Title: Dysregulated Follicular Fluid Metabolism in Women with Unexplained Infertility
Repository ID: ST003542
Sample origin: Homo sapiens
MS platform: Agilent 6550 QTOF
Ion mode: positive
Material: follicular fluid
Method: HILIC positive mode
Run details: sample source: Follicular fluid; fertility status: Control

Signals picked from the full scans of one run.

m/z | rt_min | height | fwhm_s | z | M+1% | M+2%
419.2281 | 17.24 | 6.2e3 | 622 | - | - | -
485.3542 | 17.24 | 5.7e3 | 28 | - | - | -
335.1756 | 17.24 | 5.6e3 | 690 | - | - | -
411.1076 | 17.24 | 5.4e3 | 605 | - | - | -
304.0798 | 17.24 | 4.2e3 | 97 | - | - | -
251.0772 | 17.24 | 4.1e3 | 30 | - | - | -
347.1323 | 17.24 | 3.7e3 | 61 | - | - | -
376.1865 | 17.24 | 3.6e3 | 787 | - | - | -
303.1348 | 17.24 | 3.4e3 | 584 | - | - | -
495.1450 | 17.24 | 3.3e3 | 14 | - | - | -
474.2345 | 17.24 | 3.0e3 | 37 | - | - | -
268.1545 | 17.24 | 2.9e3 | 25 | - | - | -
596.5913 | 17.24 | 2.9e3 | 21 | - | - | -
601.3497 | 17.30 | 1.1e4 | 28 | 1 | 38 | -
433.2080 | 17.30 | 1.1e4 | 626 | 1 | 30 | -
355.0164 | 17.30 | 9.0e3 | 58 | - | - | -
291.1326 | 17.30 | 6.9e3 | 598 | - | - | -
756.6267 | 17.30 | 6.6e3 | 18 | - | - | -
360.0954 | 17.30 | 5.0e3 | 44 | - | - | -
471.0884 | 17.30 | 4.9e3 | 30 | - | - | -
675.1701 | 17.30 | 4.7e3 | 18 | - | - | -
346.1751 | 17.30 | 4.5e3 | 706 | - | - | -
241.1262 | 17.30 | 4.5e3 | 590 | - | - | -
380.2150 | 17.30 | 4.2e3 | 41 | - | - | -
714.5858 | 17.30 | 4.0e3 | 14 | - | - | -
164.9283 | 17.30 | 3.8e3 | 37 | - | - | -
459.1809 | 17.30 | 3.6e3 | 600 | - | - | -
393.1168 | 17.30 | 3.2e3 | 14 | - | - | -
229.1628 | 17.30 | 2.8e3 | 21 | - | - | -
710.6220 | 17.36 | 9.9e3 | 18 | - | - | -
293.1502 | 17.36 | 8.5e3 | 736 | - | - | -
515.3162 | 17.36 | 8.0e3 | 32 | 1 | 34 | -
435.2236 | 17.36 | 7.6e3 | 634 | - | - | -
419.0827 | 17.36 | 6.7e3 | 525 | - | - | -
439.3748 | 17.36 | 4.9e3 | 35 | - | - | -
404.1433 | 17.36 | 4.7e3 | 131 | - | - | -
475.2922 | 17.36 | 3.5e3 | 14 | - | - | -
411.3430 | 17.36 | 3.1e3 | 14 | - | - | -
229.0979 | 17.36 | 3.0e3 | 684 | - | - | -
337.2117 | 17.36 | 2.9e3 | 651 | - | - | -
764.6685 | 17.42 | 9.7e3 | 18 | - | - | -
752.6681 | 17.42 | 8.1e3 | 18 | - | - | -
842.7057 | 17.42 | 6.9e3 | 21 | - | - | -
790.6821 | 17.42 | 6.6e3 | 14 | - | - | -
467.4049 | 17.42 | 4.9e3 | 31 | - | - | -
778.6843 | 17.49 | 1.0e4 | 18 | - | - | -
804.6990 | 17.49 | 6.9e3 | 14 | - | - | -
495.4362 | 17.49 | 6.5e3 | 25 | - | - | -
894.7428 | 17.49 | 4.9e3 | 14 | - | - | -
376.1483 | 17.49 | 4.0e3 | 25 | - | - | -
830.7120 | 17.49 | 3.9e3 | 25 | - | - | -
243.1118 | 17.49 | 3.2e3 | 126 | - | - | -
244.1087 | 17.49 | 3.0e3 | 81 | - | - | -
690.6117 | 17.54 | 9.9e3 | 21 | 1 | 50 | 28
599.4977 | 17.54 | 7.9e3 | 17 | - | - | -
851.7034 | 17.54 | 7.5e3 | 14 | - | - | -
825.6871 | 17.54 | 7.0e3 | 14 | - | - | -
695.5667 | 17.54 | 6.8e3 | 17 | 1 | 55 | -
858.7458 | 17.54 | 6.7e3 | 17 | - | - | -
521.4512 | 17.54 | 6.5e3 | 21 | - | - | -
509.4514 | 17.54 | 5.5e3 | 17 | - | - | -
535.4665 | 17.54 | 5.4e3 | 17 | - | - | -
547.4676 | 17.54 | 4.7e3 | 14 | - | - | -
687.5447 | 17.54 | 4.0e3 | 31 | - | - | -
105.0689 | 17.54 | 3.1e3 | 41 | - | - | -
537.4834 | 17.60 | 8.8e3 | 24 | 1 | 37 | -
827.7001 | 17.60 | 7.9e3 | 28 | - | - | -
895.7108 | 17.60 | 6.5e3 | 13 | - | - | -
886.7755 | 17.60 | 5.7e3 | 17 | - | - | -
950.8031 | 17.60 | 5.5e3 | 17 | - | - | -
563.4976 | 17.60 | 5.4e3 | 17 | - | - | -
913.7872 | 17.60 | 4.5e3 | 17 | - | - | -
829.7055 | 17.60 | 4.5e3 | 42 | - | - | -
367.3323 | 17.60 | 4.5e3 | 21 | - | - | -
115.0518 | 17.60 | 4.1e3 | 91 | - | - | -
907.7638 | 17.65 | 1.1e4 | 17 | 1 | 56 | -
915.8028 | 17.65 | 9.3e3 | 25 | 1 | 68 | -
952.8200 | 17.65 | 6.7e3 | 13 | - | - | -
954.8343 | 17.65 | 5.4e3 | 13 | - | - | -
565.5149 | 17.65 | 4.4e3 | 13 | - | - | -
147.1150 | 17.65 | 3.0e3 | 13 | - | - | -
629.5470 | 17.65 | 2.3e3 | 68 | - | - | -
917.8178 | 17.71 | 1.1e4 | 21 | 1 | 64 | -
532.3998 | 17.71 | 7.6e3 | 80 | - | - | -
956.8521 | 17.71 | 4.0e3 | 15 | - | - | -
947.8316 | 17.71 | 3.5e3 | 13 | - | - | -
932.8520 | 17.76 | 4.0e3 | 20 | - | - | -
943.8322 | 17.76 | 3.2e3 | 15 | - | - | -
958.8662 | 17.76 | 3.0e3 | 15 | - | - | -
331.2810 | 17.83 | 2.2e3 | 20 | - | - | -
359.3123 | 17.90 | 9.6e3 | 78 | 1 | 28 | -
342.3054 | 17.90 | 3.0e3 | 76 | - | - | -
144.9806 | 17.90 | 2.1e3 | 123 | - | - | -
545.4546 | 17.90 | 1.8e3 | 25 | - | - | -
200.0929 | 17.96 | 4.1e3 | 112 | - | - | -
358.3646 | 17.96 | 2.2e3 | 185 | - | - | -
323.1967 | 17.96 | 2.0e3 | 85 | - | - | -
713.0603 | 18.04 | 2.0e3 | 46 | - | - | -
138.0265 | 18.10 | 3.0e3 | 199 | - | - | -
104.9990 | 18.10 | 2.0e3 | 38 | - | - | -
550.6231 | 18.10 | 1.8e3 | 199 | - | - | -
572.4823 | 18.10 | 1.8e3 | 192 | - | - | -
703.5060 | 18.18 | 1.9e3 | 94 | - | - | -
749.5109 | 18.18 | 1.8e3 | 178 | - | - | -
527.4280 | 18.18 | 1.8e3 | 195 | - | - | -
307.1296 | 18.18 | 1.8e3 | 25 | - | - | -
134.0262 | 18.24 | 2.5e3 | 98 | - | - | -
323.1619 | 18.24 | 2.3e3 | 249 | - | - | -
759.5658 | 18.24 | 2.0e3 | 38 | - | - | -
547.2853 | 18.24 | 1.7e3 | 55 | - | - | -
447.1288 | 18.33 | 2.6e3 | 182 | - | - | -
301.1199 | 18.33 | 2.4e3 | 249 | - | - | -
393.2092 | 18.33 | 1.6e3 | 64 | - | - | -
447.2230 | 18.33 | 1.6e3 | 38 | - | - | -
267.1278 | 18.33 | 1.5e3 | 30 | - | - | -
251.1152 | 18.46 | 4.1e3 | 200 | - | - | -
141.0353 | 18.46 | 2.0e3 | 156 | - | - | -
337.2095 | 18.46 | 1.8e3 | 81 | - | - | -
103.0200 | 18.46 | 1.7e3 | 77 | - | - | -
290.1201 | 18.46 | 1.6e3 | 30 | - | - | -
104.0154 | 18.52 | 2.0e3 | 199 | - | - | -
260.0943 | 18.52 | 1.8e3 | 153 | - | - | -
200.2351 | 18.61 | 4.4e3 | 110 | - | - | -
244.1120 | 18.61 | 2.3e3 | 90 | - | - | -
280.1895 | 18.61 | 2.1e3 | 43 | - | - | -
464.2480 | 18.61 | 1.6e3 | 56 | - | - | -
230.1042 | 18.67 | 6.2e3 | 190 | - | - | -
173.0617 | 18.67 | 2.6e3 | 190 | - | - | -
261.0587 | 18.67 | 2.5e3 | 169 | - | - | -
349.2116 | 18.67 | 2.1e3 | 187 | - | - | -
336.3212 | 18.67 | 1.7e3 | 55 | - | - | -
707.4840 | 18.67 | 1.6e3 | 46 | - | - | -
259.1093 | 18.74 | 2.3e3 | 236 | - | - | -
327.1995 | 18.74 | 2.1e3 | 237 | - | - | -
652.4055 | 18.74 | 1.9e3 | 169 | - | - | -
319.1309 | 18.74 | 1.9e3 | 68 | - | - | -
349.1586 | 18.80 | 2.2e3 | 178 | - | - | -
101.0702 | 18.80 | 1.8e3 | 37 | - | - | -
217.0874 | 18.89 | 2.8e3 | 211 | - | - | -
349.1115 | 18.89 | 2.3e3 | 195 | - | - | -
573.4627 | 18.89 | 1.9e3 | 114 | - | - | -
571.4534 | 18.89 | 1.9e3 | 237 | - | - | -
747.5257 | 18.89 | 1.8e3 | 124 | - | - | -
532.3945 | 18.95 | 6.3e3 | 48 | - | - | -
179.0562 | 18.95 | 2.0e3 | 178 | - | - | -
223.1537 | 18.95 | 2.0e3 | 43 | - | - | -
782.7141 | 18.95 | 1.7e3 | 89 | - | - | -
395.2289 | 19.03 | 1.8e3 | 77 | - | - | -
241.2008 | 19.03 | 1.7e3 | 26 | - | - | -
136.1105 | 19.09 | 2.8e3 | 262 | - | - | -
263.0726 | 19.09 | 1.8e3 | 51 | - | - | -
732.5398 | 19.09 | 1.7e3 | 107 | - | - | -
142.1204 | 19.18 | 2.9e3 | 199 | - | - | -
495.2618 | 19.18 | 1.8e3 | 166 | - | - | -
322.1735 | 19.18 | 1.7e3 | 43 | - | - | -
133.0757 | 19.24 | 2.3e3 | 90 | - | - | -
293.1149 | 19.24 | 2.0e3 | 211 | - | - | -
251.0762 | 19.24 | 1.6e3 | 145 | - | - | -
123.0907 | 19.32 | 2.2e3 | 249 | - | - | -
119.0590 | 19.32 | 1.9e3 | 153 | - | - | -
226.2145 | 19.32 | 1.5e3 | 25 | - | - | -
115.0196 | 19.38 | 2.3e3 | 182 | - | - | -
394.3482 | 19.38 | 2.0e3 | 233 | - | - | -
431.1917 | 19.38 | 1.7e3 | 119 | - | - | -
466.2649 | 19.47 | 1.8e3 | 43 | - | - | -
182.1267 | 19.47 | 1.8e3 | 60 | - | - | -
200.0718 | 19.47 | 1.6e3 | 30 | - | - | -
313.0357 | 19.47 | 1.5e3 | 26 | - | - | -
228.1491 | 19.47 | 1.5e3 | 34 | - | - | -
110.0593 | 19.53 | 2.2e3 | 237 | - | - | -
625.6203 | 19.53 | 2.1e3 | 212 | - | - | -
383.1939 | 19.53 | 1.7e3 | 81 | - | - | -
445.2089 | 19.53 | 1.4e3 | 43 | - | - | -
287.1034 | 19.60 | 2.5e3 | 235 | - | - | -
509.4993 | 19.60 | 1.9e3 | 132 | - | - | -
685.6086 | 19.66 | 1.4e3 | 29 | - | - | -
227.1720 | 19.75 | 2.5e3 | 111 | - | - | -
703.5015 | 19.75 | 1.7e3 | 39 | - | - | -
703.5659 | 19.81 | 2.0e3 | 94 | - | - | -
340.3902 | 19.81 | 1.7e3 | 131 | - | - | -
788.6639 | 19.89 | 2.8e3 | 161 | - | - | -
133.0990 | 20.03 | 1.6e3 | 30 | - | - | -
243.1117 | 20.03 | 1.6e3 | 59 | - | - | -
305.3007 | 20.09 | 2.2e3 | 258 | - | - | -
134.0263 | 20.09 | 2.0e3 | 67 | - | - | -
323.1962 | 20.09 | 1.6e3 | 46 | - | - | -
115.1223 | 20.17 | 1.9e3 | 68 | - | - | -
565.2956 | 20.17 | 1.7e3 | 106 | - | - | -
309.2336 | 20.17 | 1.6e3 | 56 | - | - | -
414.4021 | 20.23 | 2.9e3 | 283 | - | - | -
483.4027 | 20.23 | 1.5e3 | 34 | - | - | -
532.3816 | 20.31 | 6.9e3 | 161 | - | - | -
150.0263 | 20.45 | 1.9e3 | 186 | - | - | -
434.7767 | 20.51 | 1.9e3 | 39 | - | - | -
248.0699 | 20.51 | 1.8e3 | 39 | - | - | -
489.3562 | 20.51 | 1.8e3 | 88 | - | - | -
115.0522 | 20.51 | 1.8e3 | 68 | - | - | -
228.1495 | 20.51 | 1.7e3 | 29 | - | - | -
351.2824 | 20.59 | 2.3e3 | 279 | - | - | -
339.2079 | 20.59 | 1.9e3 | 22 | - | - | -
